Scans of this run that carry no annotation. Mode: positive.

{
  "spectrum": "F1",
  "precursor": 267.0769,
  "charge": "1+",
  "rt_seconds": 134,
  "data": {"100.9267": 54, "110.0939": 629, "123.9831": 409, "133.0746": 523, "134.0466": 125, "134.0657": 375, "136.0596": 999, "136.9068": 170, "137.0701": 316, "143.9275": 67, "147.0378": 75, "148.1101": 474, "149.0009": 301, "154.1208": 81, "164.9215": 328, "174.8729": 378, "176.8841": 161, "179.0372": 307, "180.9140": 350, "182.0578": 265, "187.0828": 227, "204.8073": 72, "223.0178": 242, "223.0548": 411}
}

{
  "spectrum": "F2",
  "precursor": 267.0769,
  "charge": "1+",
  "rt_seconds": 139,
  "data": {"102.9523": 866, "107.9725": 168, "110.9614": 147, "119.0322": 232, "125.0697": 416, "135.0334": 110, "136.0583": 512, "139.0457": 324, "149.1063": 94, "150.9783": 487, "162.9208": 111, "176.0530": 999, "179.0628": 689, "179.0924": 79, "180.0671": 562, "180.0854": 131, "180.9166": 394, "181.0961": 106, "193.0909": 440, "194.8783": 50, "198.9741": 22, "208.9146": 404, "219.0424": 419, "227.8963": 27}
}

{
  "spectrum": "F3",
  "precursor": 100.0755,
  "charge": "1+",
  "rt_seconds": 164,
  "data": {"100.0733": 999}
}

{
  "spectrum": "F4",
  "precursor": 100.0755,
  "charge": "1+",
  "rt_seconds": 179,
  "data": {"100.0751": 999}
}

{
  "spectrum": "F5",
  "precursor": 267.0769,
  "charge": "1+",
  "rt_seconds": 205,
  "data": {"113.0631": 347, "114.0401": 230, "116.0522": 300, "117.1156": 152, "124.0846": 515, "135.9773": 83, "136.0624": 430, "136.8764": 467, "146.0589": 290, "158.9221": 307, "174.8781": 999, "174.9048": 61, "192.9841": 215, "194.0925": 316, "203.1274": 142}
}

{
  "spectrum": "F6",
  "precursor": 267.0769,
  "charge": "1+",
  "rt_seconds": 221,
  "data": {"107.0466": 883, "109.0382": 396, "112.8968": 999, "118.0626": 132, "121.0638": 242, "122.9852": 491, "136.0626": 818, "141.9145": 384, "141.9475": 48, "158.9361": 785, "162.8631": 118, "162.9298": 665, "169.1879": 626, "176.9629": 321, "181.8970": 186, "203.9860": 194, "238.7957": 416}
}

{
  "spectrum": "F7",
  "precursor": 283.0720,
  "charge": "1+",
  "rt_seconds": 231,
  "data": {"108.0810": 557, "110.0068": 383, "110.0938": 34, "112.8935": 197, "113.0074": 297, "114.0118": 177, "114.9167": 131, "123.0745": 54, "124.9411": 201, "129.0217": 141, "132.9283": 220, "136.0076": 981, "140.9177": 999, "140.9669": 28, "141.1005": 196, "147.0213": 242, "151.0573": 671, "152.0176": 247, "158.9264": 118, "164.8760": 275, "169.0159": 176, "169.1061": 73, "176.0857": 206, "178.9031": 610, "181.0948": 826, "210.9198": 977, "219.0913": 406, "238.7679": 116}
}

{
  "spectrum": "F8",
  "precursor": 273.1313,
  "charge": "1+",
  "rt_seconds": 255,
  "data": {"104.0221": 371, "107.0567": 599, "107.0726": 593, "107.0986": 41, "110.9716": 244, "112.8987": 947, "113.0000": 259, "113.8977": 416, "121.0758": 838, "122.0698": 607, "128.9073": 66, "128.9438": 784, "130.0610": 999, "140.9174": 441, "145.0760": 398, "148.9422": 271, "158.9273": 528, "172.9373": 353, "180.9332": 640, "180.9697": 258, "184.0669": 310, "192.0815": 233, "192.9312": 135, "196.1479": 113, "198.9302": 433, "212.0821": 610}
}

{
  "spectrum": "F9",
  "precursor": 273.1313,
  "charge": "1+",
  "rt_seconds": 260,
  "data": {"108.0535": 725, "109.0737": 398, "111.9081": 45, "112.8992": 794, "113.0906": 145, "114.8975": 323, "114.9963": 358, "128.8958": 459, "128.9429": 323, "130.0561": 175, "140.9134": 999, "151.8891": 471, "158.9229": 285, "172.9321": 272, "174.8542": 132, "179.0507": 921, "180.9357": 841, "182.9320": 759, "184.9354": 318, "200.1176": 935, "218.8499": 246, "242.1042": 240, "254.9722": 220}
}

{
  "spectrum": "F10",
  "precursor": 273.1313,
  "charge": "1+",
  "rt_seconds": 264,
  "data": {"100.0759": 162, "100.9482": 537, "101.9719": 485, "103.9973": 219, "110.0697": 599, "114.8976": 127, "128.9076": 228, "128.9394": 262, "139.0450": 897, "140.0267": 326, "140.9158": 818, "140.9385": 46, "147.9796": 926, "155.0392": 87, "158.0619": 999, "170.0545": 636, "172.9276": 459, "176.0615": 175, "180.9323": 126, "182.9360": 413, "182.9710": 34, "195.0541": 220, "196.9972": 539, "213.1638": 142, "230.9785": 380, "253.7238": 185, "254.8777": 215}
}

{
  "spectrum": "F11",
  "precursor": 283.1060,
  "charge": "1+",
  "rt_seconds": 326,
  "data": {"103.0520": 484, "107.0490": 191, "109.0711": 181, "110.0683": 404, "118.0361": 573, "118.0475": 163, "118.0664": 216, "120.0783": 521, "126.9518": 464, "128.0678": 899, "128.8679": 424, "131.0650": 230, "133.9939": 193, "135.0167": 999, "136.0218": 48, "136.1148": 371, "140.9173": 284, "141.0704": 518, "144.0775": 274, "147.0199": 497, "151.9747": 118, "158.0908": 845, "174.0195": 174, "175.0096": 79, "192.0833": 461, "194.0924": 309, "195.9742": 368, "255.3071": 773}
}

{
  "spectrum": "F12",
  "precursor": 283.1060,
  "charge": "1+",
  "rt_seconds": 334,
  "data": {"100.9754": 90, "102.9534": 164, "105.9944": 203, "107.0480": 436, "110.0245": 220, "110.0710": 335, "110.0816": 581, "110.1267": 41, "114.0273": 606, "114.0861": 75, "117.1195": 123, "119.0488": 403, "125.1053": 539, "131.0168": 171, "135.0213": 51, "136.0703": 129, "138.0251": 140, "139.1195": 245, "142.0305": 596, "147.0120": 999, "150.9779": 436, "151.0875": 204, "152.0668": 282, "160.0348": 84, "170.0232": 502, "171.0618": 271, "179.9976": 107, "182.1142": 385, "189.1044": 251, "193.0263": 435, "214.0493": 530, "227.1319": 615, "243.9672": 37}
}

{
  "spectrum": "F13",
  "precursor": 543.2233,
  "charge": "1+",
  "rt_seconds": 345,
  "data": {"107.0474": 25, "110.0702": 16, "112.0828": 23, "136.0749": 16, "142.0183": 15, "148.0047": 15, "168.0410": 11, "187.0000": 17, "192.0192": 16, "192.0804": 11, "219.1117": 148, "221.0680": 16, "234.0006": 18, "245.0119": 16, "261.1207": 19, "262.1272": 16, "263.1130": 13, "264.1095": 15, "264.1379": 22, "283.1042": 999, "284.1095": 32, "292.0305": 11, "299.0681": 219, "300.0734": 195, "301.0712": 276, "302.0779": 28, "304.0680": 15, "319.0845": 12, "327.0616": 10, "333.0606": 14, "345.0722": 21, "485.2602": 11, "506.9780": 15, "525.1865": 36}
}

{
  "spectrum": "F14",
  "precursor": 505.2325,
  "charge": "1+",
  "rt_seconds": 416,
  "data": {"138.0201": 15, "193.1328": 34, "205.1009": 21, "238.0239": 21, "249.0898": 999, "250.0917": 29, "251.1057": 12, "252.0883": 22, "267.1003": 128, "277.0840": 22, "295.0954": 985}
}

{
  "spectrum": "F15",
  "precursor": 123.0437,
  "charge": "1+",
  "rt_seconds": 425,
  "data": {"107.0670": 999}
}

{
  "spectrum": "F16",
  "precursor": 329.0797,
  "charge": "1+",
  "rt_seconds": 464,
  "data": {"105.9961": 20, "108.0107": 99, "110.0258": 60, "117.9951": 19, "120.9949": 45, "121.9891": 46, "124.0061": 80, "131.0156": 212, "132.0430": 34, "136.0060": 999, "137.0140": 521, "137.9844": 52, "138.0220": 143, "147.0213": 70, "158.0260": 25, "159.0110": 480, "163.9994": 39, "164.0231": 35, "170.0273": 33, "171.0092": 19, "185.0249": 26, "191.0115": 140, "192.0191": 173, "198.0580": 28, "199.0421": 115, "212.0348": 23, "213.0331": 21, "213.0584": 197, "226.0546": 20, "228.0681": 125, "238.0545": 30, "240.0697": 35, "256.0616": 113, "281.0593": 89, "283.0743": 997, "284.0780": 20}
}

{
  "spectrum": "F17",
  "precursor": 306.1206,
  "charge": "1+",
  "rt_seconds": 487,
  "data": {"106.0761": 38, "110.0654": 41, "117.0560": 170, "118.9113": 58, "120.0795": 70, "124.0393": 44, "129.0022": 39, "131.0619": 42, "132.0410": 228, "132.0825": 34, "133.0729": 82, "144.0652": 104, "146.8609": 80, "157.0748": 102, "158.0949": 48, "161.0392": 34, "167.0854": 40, "184.0680": 66, "189.0677": 43, "189.1368": 41, "191.0100": 45, "194.0985": 212, "198.1277": 102, "203.1217": 41, "204.0819": 65, "205.0848": 37, "206.0798": 129, "216.0764": 96, "220.0980": 76, "221.1055": 999, "225.0432": 66, "231.0911": 47, "242.0652": 49, "246.1093": 72, "261.1374": 85, "262.1304": 51}
}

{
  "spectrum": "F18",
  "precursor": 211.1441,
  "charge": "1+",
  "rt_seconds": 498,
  "data": {"105.0288": 21, "107.0464": 31, "107.0603": 25, "108.0419": 24, "108.0641": 25, "110.0137": 29, "111.0241": 24, "111.0543": 26, "113.0372": 33, "113.9785": 22, "114.9633": 22, "115.0530": 87, "121.0743": 57, "124.0989": 17, "127.0525": 55, "128.0574": 29, "129.0561": 48, "130.0634": 64, "135.0579": 17, "137.0701": 40, "140.0499": 34, "144.0531": 20, "149.0543": 24, "152.0694": 16, "153.0638": 39, "154.0647": 270, "155.0714": 131, "155.1556": 21, "167.0581": 31, "167.0806": 25, "169.0749": 44, "181.0744": 470, "182.0826": 999, "183.0822": 43, "192.0658": 19, "195.0902": 51}
}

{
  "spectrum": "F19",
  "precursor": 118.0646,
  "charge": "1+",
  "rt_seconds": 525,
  "data": {"116.0483": 526, "118.0650": 999}
}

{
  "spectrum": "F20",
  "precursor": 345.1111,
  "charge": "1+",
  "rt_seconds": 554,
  "data": {"109.9917": 70, "122.9859": 84, "123.9922": 25, "124.0429": 41, "125.0271": 27, "131.0167": 226, "134.9847": 22, "137.0260": 127, "138.1168": 19, "140.0356": 28, "140.9130": 20, "150.9803": 782, "151.9880": 224, "152.0377": 57, "153.0442": 164, "154.0500": 20, "159.0106": 160, "159.0624": 19, "164.9965": 36, "168.9893": 29, "170.0247": 20, "185.0697": 20, "187.0402": 67, "191.0486": 32, "207.0427": 57, "213.0430": 30, "215.0740": 19, "225.0545": 23, "227.0728": 43, "229.0886": 326, "242.0346": 219, "244.0994": 60, "247.0966": 21, "256.1001": 141, "297.0874": 20, "299.1053": 999}
}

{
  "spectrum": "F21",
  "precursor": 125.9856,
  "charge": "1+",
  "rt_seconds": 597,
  "data": {"109.0359": 999, "117.3983": 147}
}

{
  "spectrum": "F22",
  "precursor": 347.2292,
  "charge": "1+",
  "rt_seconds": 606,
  "data": {"103.0522": 207, "112.0218": 549, "114.9155": 550, "119.0649": 332, "120.0439": 593, "120.0789": 626, "120.1202": 141, "121.0814": 440, "122.0572": 124, "131.0457": 537, "137.1152": 132, "139.1197": 415, "139.9815": 161, "141.0702": 232, "147.0433": 748, "147.0789": 607, "149.9913": 579, "160.0518": 119, "169.0732": 251, "180.0731": 508, "181.0826": 799, "182.0899": 145, "186.0308": 178, "189.0899": 195, "198.1018": 245, "204.0958": 624, "224.9131": 356, "238.0774": 435, "244.0649": 148, "246.0226": 600, "256.1724": 558, "257.1171": 142, "258.1075": 999, "258.1407": 130, "284.1367": 217, "300.0207": 246}
}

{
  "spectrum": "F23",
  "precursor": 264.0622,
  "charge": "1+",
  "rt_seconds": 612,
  "data": {"103.0533": 128, "105.0500": 30, "116.0519": 70, "118.0743": 101, "120.0832": 46, "121.1028": 38, "130.0633": 30, "131.0652": 44, "132.9716": 34, "138.0207": 62, "154.0630": 26, "164.0523": 102, "165.0743": 75, "166.0710": 40, "167.0609": 64, "188.0864": 31, "190.0635": 294, "191.0662": 581, "193.0784": 63, "196.9683": 41, "200.0645": 43, "202.0890": 67, "206.0781": 24, "207.1081": 41, "208.0956": 38, "216.0562": 40, "216.0799": 117, "217.0719": 425, "218.0772": 840, "220.0249": 36, "222.0891": 32, "223.0495": 36, "236.0790": 54, "245.0668": 70, "246.0730": 999, "264.0632": 39}
}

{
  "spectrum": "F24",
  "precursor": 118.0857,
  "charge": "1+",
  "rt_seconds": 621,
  "data": {"117.4586": 999}
}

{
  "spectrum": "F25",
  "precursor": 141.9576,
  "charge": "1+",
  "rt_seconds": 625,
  "data": {"100.9315": 999, "130.7386": 94, "138.5651": 178}
}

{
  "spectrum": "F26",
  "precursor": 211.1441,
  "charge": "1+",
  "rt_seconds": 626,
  "data": {"106.0508": 221, "109.0729": 358, "109.9278": 86, "111.0890": 463, "112.0196": 286, "112.0748": 713, "116.0504": 488, "119.0820": 485, "126.0473": 377, "126.0765": 940, "129.0053": 114, "139.0457": 498, "140.0479": 999, "154.0624": 799, "169.0751": 806, "181.0719": 301, "191.0558": 839, "192.0669": 251, "193.0738": 236, "194.0733": 474, "204.1600": 284}
}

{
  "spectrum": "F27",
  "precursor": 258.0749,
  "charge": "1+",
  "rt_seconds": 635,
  "data": {"102.0483": 33, "103.0525": 43, "104.0230": 21, "114.0449": 253, "127.0534": 76, "129.0556": 81, "130.0396": 20, "130.0672": 56, "140.0480": 420, "141.0567": 259, "142.0636": 17, "143.0321": 20, "143.0703": 65, "144.0439": 21, "145.0352": 26, "153.0495": 18, "156.0783": 48, "157.0475": 57, "158.0776": 31, "158.0939": 22, "168.0426": 44, "169.0516": 999, "170.0715": 21, "172.0385": 106, "177.1301": 17, "185.0433": 94, "186.0526": 105, "196.0372": 80, "197.0430": 201, "198.0529": 30, "201.0398": 18, "203.0632": 29, "213.0370": 32, "214.0470": 357, "240.0169": 24, "256.0923": 48}
}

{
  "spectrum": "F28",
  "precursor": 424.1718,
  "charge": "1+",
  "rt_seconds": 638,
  "data": {"104.0613": 796, "105.0314": 472, "105.0716": 415, "120.0787": 537, "121.0373": 683, "122.0582": 416, "144.0427": 543, "144.0817": 573, "144.9775": 781, "146.0552": 727, "147.1178": 439, "151.0604": 648, "153.0345": 511, "154.0837": 466, "156.0751": 690, "160.0514": 981, "164.0522": 466, "171.0619": 999, "183.0537": 538, "186.0903": 380, "194.1559": 891, "196.0942": 457, "201.1096": 468, "208.0415": 542, "208.0553": 558, "211.1219": 561, "220.0306": 586, "221.1110": 466, "230.1188": 427, "235.0591": 704, "253.0043": 410, "255.9343": 521, "257.0488": 490, "295.0981": 728, "352.1983": 443, "424.1758": 562}
}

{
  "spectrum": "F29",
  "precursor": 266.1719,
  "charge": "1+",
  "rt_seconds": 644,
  "data": {"103.0526": 948, "106.0653": 572, "107.0576": 447, "107.0666": 374, "109.0742": 328, "110.9865": 234, "111.0231": 537, "112.9855": 219, "117.0430": 562, "120.0439": 272, "120.0799": 385, "122.9925": 278, "123.9943": 333, "127.0174": 237, "127.0459": 240, "128.9696": 212, "130.0633": 693, "133.0546": 215, "133.9734": 311, "139.0166": 999, "145.0299": 341, "146.0197": 367, "146.0722": 431, "149.1030": 95, "151.0069": 631, "172.0228": 268, "179.0004": 822, "183.0953": 138, "184.0724": 443, "192.0670": 428, "224.0836": 693, "232.0699": 392, "235.0994": 115, "236.1160": 452, "238.0539": 349, "264.0419": 256}
}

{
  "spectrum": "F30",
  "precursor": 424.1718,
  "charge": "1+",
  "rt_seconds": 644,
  "data": {"116.0721": 216, "120.0779": 832, "121.0255": 397, "121.0639": 558, "132.0760": 726, "134.0690": 384, "138.0086": 284, "139.9995": 945, "147.0111": 303, "149.0597": 217, "151.9115": 255, "157.0817": 444, "158.0559": 451, "166.0835": 891, "189.9995": 266, "191.0681": 585, "204.1033": 541, "217.0889": 999, "223.0603": 460, "225.0336": 721, "231.1001": 379, "241.0258": 454, "244.0921": 290, "251.0551": 754, "255.1071": 368, "259.0013": 189, "273.0692": 221, "286.0332": 235, "291.0924": 363, "296.1647": 327, "308.0627": 483, "310.0459": 297, "328.8902": 465, "349.1292": 721, "396.0847": 511, "398.4063": 190}
}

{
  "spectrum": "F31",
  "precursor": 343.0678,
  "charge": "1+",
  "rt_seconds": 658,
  "data": {"103.0522": 150, "109.0996": 147, "114.9498": 116, "119.0480": 401, "120.0440": 255, "120.0771": 419, "130.0636": 999, "131.0092": 120, "136.0775": 75, "137.0010": 183, "137.1031": 285, "146.0594": 132, "146.9564": 479, "150.0640": 263, "158.0819": 157, "166.0047": 28, "166.0304": 102, "171.0843": 260, "173.0694": 351, "184.0619": 113, "184.1145": 341, "185.1051": 249, "188.0102": 184, "197.0740": 95, "199.0241": 151, "202.1461": 369, "225.1342": 184, "229.1640": 296, "235.2138": 300, "236.2748": 49, "239.1067": 199, "240.8473": 42, "255.8026": 295, "304.8544": 27}
}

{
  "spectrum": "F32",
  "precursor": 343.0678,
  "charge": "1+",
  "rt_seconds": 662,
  "data": {"107.0852": 743, "109.9920": 999, "110.1413": 275, "111.0528": 456, "114.0899": 437, "120.0422": 480, "136.9891": 260, "154.0661": 289, "155.0565": 103, "156.0894": 810, "157.0730": 180, "162.1156": 424, "165.0233": 486, "178.0151": 242, "179.1225": 496, "192.0325": 510, "194.0721": 186, "195.0973": 481, "197.0150": 501, "198.1163": 139, "209.0854": 102, "213.7491": 60, "220.0716": 280, "221.1047": 269, "226.7544": 69, "229.1635": 468, "242.9304": 216, "243.1853": 419, "253.0621": 131, "300.9131": 205, "313.1536": 536}
}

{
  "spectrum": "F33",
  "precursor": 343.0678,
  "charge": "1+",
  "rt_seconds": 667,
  "data": {"107.9905": 54, "109.0632": 255, "111.9523": 478, "111.9811": 185, "120.0443": 999, "120.0823": 79, "121.0253": 575, "129.1049": 303, "130.0593": 302, "139.0857": 68, "141.0661": 419, "144.0401": 483, "167.0729": 468, "179.0863": 310, "182.0806": 413, "188.9182": 434, "195.1505": 639, "198.9317": 415, "207.1145": 307, "212.0994": 275, "215.0632": 593, "229.1743": 457, "237.0633": 785, "237.0937": 60, "240.9986": 517, "243.1884": 125, "250.8386": 233, "252.1636": 154, "271.9655": 288, "277.2411": 291, "292.0845": 488, "297.1056": 255, "309.9349": 119, "321.3189": 89}
}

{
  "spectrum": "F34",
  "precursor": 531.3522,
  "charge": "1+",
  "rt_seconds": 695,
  "data": {"107.0455": 10, "110.0709": 180, "122.0713": 10, "123.1181": 15, "138.0655": 12, "140.0694": 11, "141.1252": 39, "153.0468": 13, "162.1006": 36, "164.0695": 11, "166.0592": 30, "166.0806": 15, "178.9078": 11, "191.1285": 12, "207.1225": 65, "216.1212": 11, "235.1181": 999, "236.1210": 11, "258.0985": 10, "260.2669": 12, "293.1786": 11, "310.0271": 12, "375.1004": 11, "406.3073": 30, "462.2923": 23, "513.3425": 67, "513.4221": 10, "531.3505": 385}
}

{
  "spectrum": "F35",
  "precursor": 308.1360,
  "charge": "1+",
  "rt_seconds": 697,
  "data": {"105.0707": 617, "107.0466": 712, "119.0475": 439, "130.0640": 917, "130.0988": 42, "136.0743": 398, "142.0633": 763, "147.0444": 316, "148.0125": 624, "148.0521": 338, "154.0853": 635, "155.0440": 571, "157.0288": 582, "161.0893": 414, "165.0927": 397, "176.1262": 124, "182.8612": 636, "191.0606": 447, "201.0023": 84, "210.8759": 999, "245.1749": 179, "248.0825": 555, "263.0567": 524, "278.0322": 358, "288.0268": 452, "290.0474": 295}
}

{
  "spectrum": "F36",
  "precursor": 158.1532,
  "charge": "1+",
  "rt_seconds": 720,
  "data": {"116.9089": 999, "128.3432": 325, "149.9997": 326}
}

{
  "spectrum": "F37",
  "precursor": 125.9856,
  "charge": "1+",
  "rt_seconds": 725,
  "data": {"121.2897": 999}
}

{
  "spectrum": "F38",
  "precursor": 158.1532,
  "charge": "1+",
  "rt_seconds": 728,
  "data": {"103.0524": 978, "108.0541": 999, "109.0750": 330, "156.0675": 236}
}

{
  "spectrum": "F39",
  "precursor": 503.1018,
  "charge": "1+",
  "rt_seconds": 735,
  "data": {"107.9656": 22, "130.0639": 32, "130.8923": 28, "141.0457": 35, "148.0464": 16, "150.0087": 170, "205.0967": 16, "212.0946": 16, "225.0592": 17, "242.0670": 18, "243.0764": 153, "244.0852": 45, "245.0889": 28, "245.1582": 21, "251.0398": 16, "253.0487": 18, "268.0631": 33, "271.0959": 27, "278.0472": 999, "279.0522": 117, "280.0645": 31, "281.0383": 18, "301.1665": 18, "306.0426": 275, "307.0500": 62, "308.0553": 108, "314.0733": 32, "315.0890": 22, "349.0477": 35, "350.0520": 122, "386.2189": 17, "426.0913": 65, "433.0611": 176, "460.0431": 27, "461.0539": 968, "462.0535": 40}
}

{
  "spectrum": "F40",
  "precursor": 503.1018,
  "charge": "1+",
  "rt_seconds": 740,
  "data": {"113.0965": 24, "129.0530": 23, "136.0745": 57, "150.0085": 178, "154.0224": 32, "167.1058": 43, "178.1172": 33, "218.1351": 45, "242.0662": 82, "243.0794": 423, "244.0864": 34, "245.0943": 41, "253.0502": 28, "264.1076": 29, "278.0460": 999, "279.0538": 70, "280.0611": 30, "292.0714": 21, "295.0748": 33, "306.0428": 300, "307.0475": 48, "308.0576": 105, "309.0604": 31, "350.0528": 200, "356.1768": 20, "364.7835": 27, "377.1041": 28, "381.0664": 37, "398.0942": 20, "404.4425": 32, "405.0665": 25, "418.0446": 21, "426.0856": 34, "433.0582": 249, "461.0537": 758, "470.0787": 31}
}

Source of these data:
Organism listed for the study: Environmental
Instrument: Agilent 6545 LC/Q-TOF
Sample: treatment: Clofazimine; medium: GAM medium
Study: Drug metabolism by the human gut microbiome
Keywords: Human microbiome, drug metabolism
Repository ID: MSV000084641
